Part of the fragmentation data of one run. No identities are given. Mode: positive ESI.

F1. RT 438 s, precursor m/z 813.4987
strong (>30%): 337.2363 338.2390 813.4977
medium (5-30%): 223.1624 226.9510 251.1656 263.1633 264.1674 288.9259 301.0914 385.1697 471.7964 496.9071 527.2850 548.2097 569.2921 581.2809 760.3470

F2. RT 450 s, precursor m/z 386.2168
strong (>30%): 319.2222 354.1897 386.2144
medium (5-30%): 119.0827 124.0291 140.0534 171.1258 178.0706 179.0707 272.1073 286.1145 288.1447 320.2290 336.1726 336.2292 355.1929 356.1924 384.2970

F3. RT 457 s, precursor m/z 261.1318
strong (>30%): 261.1323
medium (5-30%): 128.8836 174.0940 185.1084 215.0466 218.0250 219.1029 222.8949 232.1559 245.1885 258.2739 259.1218 259.2174 259.2820
weak (<5%): 259.0856

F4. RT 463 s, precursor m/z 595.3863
strong (>30%): 595.3796
medium (5-30%): 127.0687 156.1918 186.0950 235.1276 284.9309 331.1287 352.2655 356.8187 448.2814 457.8639 462.2437 471.7832 525.2994 526.2924 530.4521 576.8458 593.3691

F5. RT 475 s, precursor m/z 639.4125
strong (>30%): 307.2244 639.4072
medium (5-30%): 95.0959 126.0541 226.9516 228.2144 258.1088 308.2267 324.1965 327.2496 442.2747 503.2508 504.5777 635.4501 636.4042 637.2471 637.3833 637.4353

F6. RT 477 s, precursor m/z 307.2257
strong (>30%): 305.1562 307.2232
medium (5-30%): 247.2895 277.1719 305.2021
weak (<5%): 111.0487 135.0374 149.9717 156.9610 163.1117 193.2013 198.1793 223.9860 258.8962 259.1204 287.0980 290.1885 305.1086

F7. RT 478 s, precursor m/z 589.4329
strong (>30%): 589.4264
medium (5-30%): 158.9607 226.9485 288.9196 305.1414 307.2245 311.1364 319.2179 439.2095 450.2760 453.2626 517.7983 544.2310 552.3450 555.3802 573.4052 586.3549 587.3021

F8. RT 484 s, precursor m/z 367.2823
strong (>30%): 367.2805
medium (5-30%): 135.1138 140.0722 157.0110 195.9694 199.1163 281.1761 293.2425 299.1928 301.2084 317.1913 318.2046 321.1227 331.2570 352.0710 365.1717 365.2340 365.2648

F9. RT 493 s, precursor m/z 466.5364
strong (>30%): 466.5352
medium (5-30%): 122.1237 153.0636 155.0621 180.0764 199.0744 227.0649 262.2249 292.9179 347.2556 368.2208 382.9581 445.6685 450.3529 451.9804 463.2835 463.2903 464.2836

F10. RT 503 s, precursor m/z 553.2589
strong (>30%): 553.2560
medium (5-30%): 226.9493 419.1857 493.7918 516.8445 551.3528
weak (<5%): 120.0891 156.0527 205.0694 230.9231 235.1217 239.1304 277.1141 283.0998 425.2162 440.9587 485.1089 537.3646

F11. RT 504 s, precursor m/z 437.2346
strong (>30%): 437.2357
medium (5-30%): 434.2569 435.2699
weak (<5%): 221.9509 239.1427 288.9263 301.1742 329.1797 356.1727 364.2219 366.1007 378.3919 399.2088 401.2474 409.8807 434.2037 435.2869 435.3788

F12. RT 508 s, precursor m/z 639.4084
strong (>30%): 639.4094
medium (5-30%): 215.2009 218.1070 226.9478 229.0396 244.1701 307.2245 339.2836 350.8811 355.2251 384.7285 606.3958 606.8960 607.8907 636.6472 637.2299 637.3353 637.4012

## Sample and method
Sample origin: Cyanobacteria
MS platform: maXis
Preparation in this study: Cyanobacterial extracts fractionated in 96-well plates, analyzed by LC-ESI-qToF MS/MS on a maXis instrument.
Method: LC-ESI-qToF MS/MS, maXis
Dataset: Cyanobacteria
